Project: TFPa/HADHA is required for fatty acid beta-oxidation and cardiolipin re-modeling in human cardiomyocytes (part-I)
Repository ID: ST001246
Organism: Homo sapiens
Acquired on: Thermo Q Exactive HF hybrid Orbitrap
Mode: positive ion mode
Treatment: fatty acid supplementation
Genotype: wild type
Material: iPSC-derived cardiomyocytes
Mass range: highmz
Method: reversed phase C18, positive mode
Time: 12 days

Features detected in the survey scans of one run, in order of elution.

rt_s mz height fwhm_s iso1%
274 1684.0943 7.2e4 2 -
274 1601.5756 5.1e4 1 -
274 1706.0647 5.0e4 2 124
274 1664.0527 3.9e4 3 -
274 1686.0688 3.7e4 2 -
275 1660.0400 5.9e4 2 -
275 1210.7968 3.9e4 1 53
275 1594.0525 3.0e5 2 108
275 1616.0354 2.1e5 2 107
275 1229.7759 1.3e5 3 78
275 1576.0608 1.0e5 4 -
275 1562.5796 8.6e4 1 -
275 1591.0434 8.2e4 1 -
275 1620.0627 6.6e4 2 -
275 1610.0082 6.6e4 1 91
275 1978.2788 6.4e4 2 104
275 1668.0908 6.1e4 1 119
276 1550.0987 3.8e5 2 100
276 1553.0798 3.0e5 2 81
276 1546.0783 2.4e5 1 85
276 1522.5814 2.3e5 1 -
276 1515.5998 1.9e5 2 -
276 1527.0599 1.7e5 1 94
276 1562.0904 1.6e5 1 71
276 1512.5937 1.5e5 2 -
276 1534.0826 1.5e5 3 -
276 1615.1531 1.4e5 2 -
276 1569.0634 1.0e5 2 140
276 1584.0399 9.0e4 1 85
276 1915.8392 8.1e4 2 -
276 1551.5734 7.8e4 1 123
276 1569.5579 7.3e4 1 195
276 1907.8603 6.9e4 1 -
276 1891.8656 6.7e4 2 -
276 1558.5708 5.4e4 1 -
276 1909.8442 5.2e4 1 -
276 1505.0887 3.5e5 2 94
276 1516.0671 3.1e5 2 107
276 1520.0732 2.5e5 2 64
276 1874.3644 2.3e5 2 -
276 1474.0875 2.0e5 5 -
276 1874.8712 1.8e5 2 54
276 1505.5822 1.7e5 1 194
276 1852.8804 1.6e5 2 97
276 1501.5867 1.6e5 2 96
276 1499.0856 1.5e5 2 -
276 1864.3794 1.4e5 2 -
276 1511.0467 1.4e5 1 -
276 1855.8773 1.3e5 3 104
276 1541.0497 1.2e5 1 -
276 1497.5965 1.2e5 1 -
276 1851.3737 1.1e5 4 148
276 1867.8777 1.0e5 3 -
276 1880.3695 8.1e4 5 -
276 1826.3845 3.7e5 2 162
276 1472.5964 2.3e5 2 112
276 1823.8848 2.1e5 5 76
276 1824.3794 2.1e5 2 77
276 1468.6161 1.8e5 5 -
276 1843.3737 1.4e5 3 -
276 1836.3836 1.4e5 4 118
276 1480.5832 1.3e5 3 134
276 1832.3786 1.3e5 4 159
276 1818.8847 1.2e5 4 130
276 1858.3672 9.6e4 2 -
276 1849.3828 7.6e4 4 -
276 1713.9584 5.1e4 3 -
277 1841.8876 1.7e5 2 69
277 1447.6021 1.4e5 3 -
277 1478.5928 1.4e5 5 -
277 1928.8232 1.3e5 3 -
277 1839.8761 1.2e5 4 -
277 1801.4003 1.1e5 2 -
277 1757.4240 4.0e5 3 241
277 1839.3728 1.6e5 4 -
277 1441.6094 1.2e5 3 200
278 1459.5972 4.1e5 4 58
278 1662.9777 3.3e5 3 -
278 1897.1736 3.1e5 3 107
278 1819.3834 2.3e5 3 55
278 1407.4068 2.2e5 4 -
278 1813.3884 1.9e5 3 111
278 1799.8921 1.8e5 4 97
278 1914.8271 1.5e5 3 -
278 1793.3930 1.4e5 3 125
278 1925.8240 1.4e5 3 -
278 1682.9621 1.3e5 3 -
278 1802.8920 1.2e5 4 127
278 1897.5039 3.2e5 3 -
278 1425.1173 3.0e5 3 230
278 1662.6446 2.8e5 2 116
278 1462.6061 2.8e5 4 72
278 1663.3170 2.7e5 3 -
278 1452.1084 2.7e5 3 -
278 1822.3864 2.6e5 3 87
278 1448.6098 2.3e5 3 -
278 1432.6025 2.3e5 4 -
278 1442.6102 2.1e5 4 100
278 1832.8781 2.0e5 5 82
278 1783.9015 2.0e5 3 138
278 1896.8456 2.0e5 3 182
278 1825.8805 1.9e5 4 -
278 1829.3891 1.8e5 4 -
278 1829.8889 1.8e5 3 60
278 1788.3993 1.7e5 3 112
278 1883.8859 1.6e5 2 -
278 1469.6035 1.5e5 4 281
278 1848.3850 1.4e5 4 -
278 1831.3725 7.7e4 4 121
279 1498.1184 2.8e5 4 -
279 1424.1525 2.2e5 3 -
279 1840.3826 2.2e5 4 -
279 1871.8839 1.7e5 5 136
279 1860.8996 1.7e5 3 183
279 1883.3847 1.5e5 2 -
279 1785.9068 1.4e5 3 108
279 1917.4935 1.4e5 3 -
279 1474.5918 8.3e4 6 -
279 1516.1017 3.0e5 3 -
279 1531.6093 2.5e5 2 167
279 1483.6020 2.5e5 3 194
279 1493.5955 2.4e5 2 87
279 1471.6076 2.2e5 2 210
279 1520.6202 2.2e5 2 93
279 1834.3835 2.0e5 1 99
279 1484.5930 2.0e5 3 -
279 1844.8844 1.8e5 3 135
279 1835.8823 1.7e5 5 -
279 1565.1205 1.7e5 5 -
279 1526.0985 1.5e5 6 133
279 1528.5923 1.1e5 3 -
279 1846.8777 1.0e5 2 154
279 1452.6104 1.0e5 4 -
280 1538.1096 4.3e5 5 -
280 1531.1151 3.8e5 2 109
280 1524.0877 3.0e5 2 -
280 1634.0936 2.7e5 2 103
280 1586.1001 2.2e5 2 -
280 1562.1079 2.0e5 2 92
280 1520.0947 2.0e5 4 100
280 1488.5964 1.6e5 2 75
280 1486.5898 1.3e5 5 266
280 1553.0666 1.3e5 4 96
280 1547.1024 1.2e5 4 -
280 1518.5939 1.2e5 1 -
280 1505.5802 1.1e5 1 -
280 1848.8852 1.1e5 2 -
280 1587.0795 9.3e4 2 -
280 1500.5830 8.1e4 3 -
280 1869.8735 7.1e4 1 -
280 1850.8712 6.5e4 1 -
280 1935.8409 6.4e4 2 -
280 1921.8499 4.6e4 2 -
280 1587.1708 3.0e5 2 82
280 1559.0660 3.0e5 2 80
280 1548.0947 1.9e5 2 93
280 1608.0689 1.6e5 2 -
280 1542.0630 1.4e5 2 -
280 1569.0626 1.1e5 5 -
280 1522.5807 9.6e4 1 -
280 1558.5781 8.3e4 1 -
280 1874.8742 7.9e4 2 118
280 1899.8532 7.8e4 1 -
280 1574.0355 7.4e4 2 -
280 1515.5927 7.2e4 1 -
280 1498.5822 7.2e4 3 -
280 1865.8595 6.8e4 3 -
280 1892.8569 6.7e4 3 -
280 1535.5752 6.6e4 4 133
280 1547.5697 6.3e4 4 -
280 1877.8632 6.2e4 3 -
280 1886.8597 6.2e4 4 -
280 1859.8868 5.9e4 2 -
280 1544.5684 4.2e4 3 299
280 1584.0771 7.2e4 5 -
280 1517.5727 3.9e4 2 -
281 1487.0581 1.1e5 3 -
281 1517.0541 1.3e5 2 -
281 1479.0795 1.2e5 2 -
281 1295.7839 9.2e4 4 76
281 1579.0962 9.1e4 2 -
281 1611.0229 8.6e4 2 -
281 1534.5759 6.5e4 2 -
281 1596.0271 5.6e4 2 -
281 1914.8522 5.6e4 4 -
281 1541.5564 5.1e4 2 -
281 1942.8366 4.6e4 2 -
281 1934.8427 4.3e4 2 -
281 1520.5640 4.3e4 2 -
281 1255.7667 4.2e4 4 -
281 1591.5454 3.9e4 4 -
281 1484.0678 3.2e5 2 82
281 1525.0420 1.7e5 3 79
281 1529.0773 1.4e5 3 -
281 1561.0139 1.4e5 2 100
281 1539.0278 1.1e5 2 144
281 1506.0655 6.2e4 1 -
281 1887.8577 5.9e4 2 -
281 1631.0383 5.7e4 2 143
281 1450.0878 5.1e4 1 -
